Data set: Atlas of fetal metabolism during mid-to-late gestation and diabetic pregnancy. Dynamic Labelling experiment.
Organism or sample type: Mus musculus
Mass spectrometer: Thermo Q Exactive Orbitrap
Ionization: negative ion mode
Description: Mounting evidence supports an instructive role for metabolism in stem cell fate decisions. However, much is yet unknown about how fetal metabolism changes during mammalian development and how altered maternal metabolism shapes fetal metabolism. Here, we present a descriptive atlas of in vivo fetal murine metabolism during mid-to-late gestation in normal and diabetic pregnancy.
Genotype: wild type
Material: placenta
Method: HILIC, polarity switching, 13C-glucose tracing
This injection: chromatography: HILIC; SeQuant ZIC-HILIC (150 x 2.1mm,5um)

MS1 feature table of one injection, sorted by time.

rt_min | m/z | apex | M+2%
8.31 | 686.997 | 2.2e4 | -
8.31 | 139.992 | 1.9e4 | -
8.31 | 146.986 | 1.5e4 | -
8.36 | 133.006 | 9.1e4 | -
8.36 | 520.946 | 5.1e4 | -
8.36 | 230.995 | 5.1e4 | -
8.36 | 542.928 | 4.5e4 | -
8.36 | 132.996 | 3.9e4 | -
8.36 | 585.970 | 3.6e4 | -
8.36 | 392.011 | 3.4e4 | -
8.36 | 361.917 | 3.2e4 | -
8.36 | 444.952 | 3.1e4 | -
8.42 | 189.050 | 1.8e5 | -
8.42 | 379.927 | 1.5e5 | -
8.42 | 72.992 | 1.2e5 | -
8.42 | 154.994 | 1.1e5 | -
8.42 | 252.972 | 1.0e5 | -
8.42 | 303.933 | 5.2e4 | -
8.42 | 136.984 | 5.2e4 | -
8.42 | 386.967 | 5.0e4 | -
8.42 | 640.904 | 2.2e4 | -
8.42 | 90.026 | 2.1e4 | -
8.42 | 343.925 | 2.0e4 | -
8.42 | 383.899 | 1.7e4 | -
8.42 | 250.144 | 1.7e4 | -
8.42 | 159.009 | 1.4e4 | -
8.42 | 140.045 | 1.4e4 | -
8.47 | 285.048 | 1.6e5 | -
8.47 | 356.998 | 1.5e5 | -
8.47 | 746.280 | 1.1e5 | -
8.47 | 261.037 | 8.8e4 | -
8.47 | 296.121 | 7.7e4 | -
8.47 | 477.904 | 6.0e4 | -
8.47 | 336.060 | 5.9e4 | -
8.47 | 499.886 | 5.9e4 | -
8.47 | 582.119 | 5.6e4 | -
8.47 | 232.129 | 3.6e4 | -
8.47 | 455.922 | 3.6e4 | -
8.47 | 597.863 | 3.5e4 | -
8.47 | 238.976 | 3.3e4 | -
